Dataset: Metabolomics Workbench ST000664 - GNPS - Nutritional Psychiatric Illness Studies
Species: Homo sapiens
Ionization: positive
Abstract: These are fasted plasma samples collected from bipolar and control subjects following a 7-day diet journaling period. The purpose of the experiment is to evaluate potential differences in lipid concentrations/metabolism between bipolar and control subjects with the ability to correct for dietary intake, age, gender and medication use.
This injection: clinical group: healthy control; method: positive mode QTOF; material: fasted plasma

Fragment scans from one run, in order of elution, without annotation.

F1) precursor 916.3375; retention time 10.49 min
strong (>30%): 611.876 612.882 916.333 613.889
medium (5-30%): 610.872 614.893
weak (<5%): 913.392 609.889

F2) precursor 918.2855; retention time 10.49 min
strong (>30%): 613.887 612.883 614.897
medium (5-30%): 615.515 615.895 611.911
weak (<5%): 915.406

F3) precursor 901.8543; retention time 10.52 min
strong (>30%): 602.518 601.514 604.533 884.773 603.531 600.505
medium (5-30%): 599.502 628.537 866.764 578.521 898.913 263.238 339.290 627.533 606.548 265.253 577.517 576.506

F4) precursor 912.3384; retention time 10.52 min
strong (>30%): 608.859 609.864 607.852 610.871 611.877 612.884 894.864
medium (5-30%): 613.889 905.750 591.534 606.851
weak (<5%): 614.623 264.268 613.523 615.532

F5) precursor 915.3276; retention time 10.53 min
strong (>30%): 915.329 611.879 610.872 612.884
medium (5-30%): 613.892 609.867
weak (<5%): 614.896

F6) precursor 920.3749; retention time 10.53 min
strong (>30%): 615.898 614.895 613.891
medium (5-30%): 616.898
weak (<5%): 612.885

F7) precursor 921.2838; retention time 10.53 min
strong (>30%): 615.899 616.901 614.893
medium (5-30%): 613.892
weak (<5%): 612.881

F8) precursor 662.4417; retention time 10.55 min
strong (>30%): 369.345 195.036
medium (5-30%): 369.371 257.249

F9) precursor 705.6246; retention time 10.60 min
strong (>30%): 705.620 369.351
medium (5-30%): 59.063 203.178
weak (<5%): 243.220 184.070 410.391 273.264 149.129 257.238 259.248 217.206 135.119 186.076 215.180 233.240 201.161 511.290

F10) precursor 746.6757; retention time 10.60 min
strong (>30%): 746.675 100.113
medium (5-30%): 317.184 184.076 318.179
weak (<5%): 83.087 728.561 55.056 370.357 744.281 729.607

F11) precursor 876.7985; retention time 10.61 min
strong (>30%): 577.513 603.529 876.792
medium (5-30%): 859.771 579.090 265.253 579.278 579.458 605.143 578.528 873.988 578.886 575.672
weak (<5%): 339.289 605.521 579.650 239.237 313.273

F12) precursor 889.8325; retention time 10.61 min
strong (>30%): 590.521 602.520 592.536 589.516 591.534 601.516
medium (5-30%): 604.535 872.768 603.527 616.534 871.865 577.511 576.503 615.530 575.501
weak (<5%): 578.521 886.940 588.503

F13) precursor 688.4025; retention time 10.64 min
strong (>30%): 369.355
medium (5-30%): 653.484 369.328 195.028 368.170 415.270 369.394
weak (<5%): 483.371 479.296 161.131 287.265 227.129

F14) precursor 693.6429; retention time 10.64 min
strong (>30%): 371.358 370.355 372.361 369.351

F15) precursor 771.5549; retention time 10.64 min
strong (>30%): 771.558 343.193
medium (5-30%): 369.353
weak (<5%): 403.208 371.355 184.074 147.119 161.140

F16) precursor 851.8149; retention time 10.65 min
strong (>30%): 578.520 552.505 577.517 551.503
weak (<5%): 834.758

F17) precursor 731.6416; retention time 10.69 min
strong (>30%): 731.634 59.063
medium (5-30%): 184.074 410.388 671.548
weak (<5%): 672.559 369.365

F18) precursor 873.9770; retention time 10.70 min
strong (>30%): 576.507 600.502 575.505 856.739
medium (5-30%): 599.500 574.591 574.488 573.486 578.513 602.504 577.519 856.779 601.520 602.529 856.839
weak (<5%): 574.521 603.525 591.524

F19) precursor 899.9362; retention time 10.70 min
strong (>30%): 602.521 600.510 601.518 882.770 599.501
medium (5-30%): 600.604 603.533 604.537 602.615 578.524 237.085 600.586 575.494 577.512 882.873 626.504 601.478 882.722

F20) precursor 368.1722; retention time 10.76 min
strong (>30%): 308.010 315.294 102.092 333.270 307.975 307.985 273.259 149.028 147.115 133.103 333.281
medium (5-30%): 181.985 161.848 101.060

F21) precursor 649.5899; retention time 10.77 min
strong (>30%): 649.586
medium (5-30%): 369.349 361.309 373.310
weak (<5%): 347.294 273.257 189.166 81.071 201.168 387.316 203.178 287.272 243.210 245.231 135.114 177.162 263.198 259.241

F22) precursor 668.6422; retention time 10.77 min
strong (>30%): 370.355 371.358 369.351
weak (<5%): 161.133

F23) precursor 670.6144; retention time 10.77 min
strong (>30%): 371.356 372.361 370.354
medium (5-30%): 373.363 369.353
weak (<5%): 148.120

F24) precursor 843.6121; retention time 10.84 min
strong (>30%): 195.036
medium (5-30%): 843.620
weak (<5%): 116.969

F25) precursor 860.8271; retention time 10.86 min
strong (>30%): 563.537 587.536 561.523
medium (5-30%): 843.778 575.501 601.516 589.553 579.527
weak (<5%): 577.516

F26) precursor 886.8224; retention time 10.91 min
strong (>30%): 483.385 589.556
medium (5-30%): 587.538 869.787 869.819 599.503 601.523 883.765 613.559 869.747
weak (<5%): 537.518 604.627 883.806 600.507 868.849 627.542 601.502 603.521

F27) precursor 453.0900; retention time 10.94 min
strong (>30%): 259.066 217.017
medium (5-30%): 453.090

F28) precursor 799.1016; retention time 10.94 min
strong (>30%): 411.044 217.018
medium (5-30%): 605.077 799.100
weak (<5%): 587.050

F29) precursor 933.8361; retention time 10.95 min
strong (>30%): 634.582 604.532 633.577 603.531
medium (5-30%): 632.565 636.594 631.566 635.586 605.536 606.540
weak (<5%): 916.831 602.523

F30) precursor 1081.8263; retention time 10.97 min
strong (>30%): 195.037 370.353 369.351 1021.950
medium (5-30%): 371.367 184.082 996.630 996.880 784.759 1021.996 116.971
weak (<5%): 1021.782 1004.769 942.014
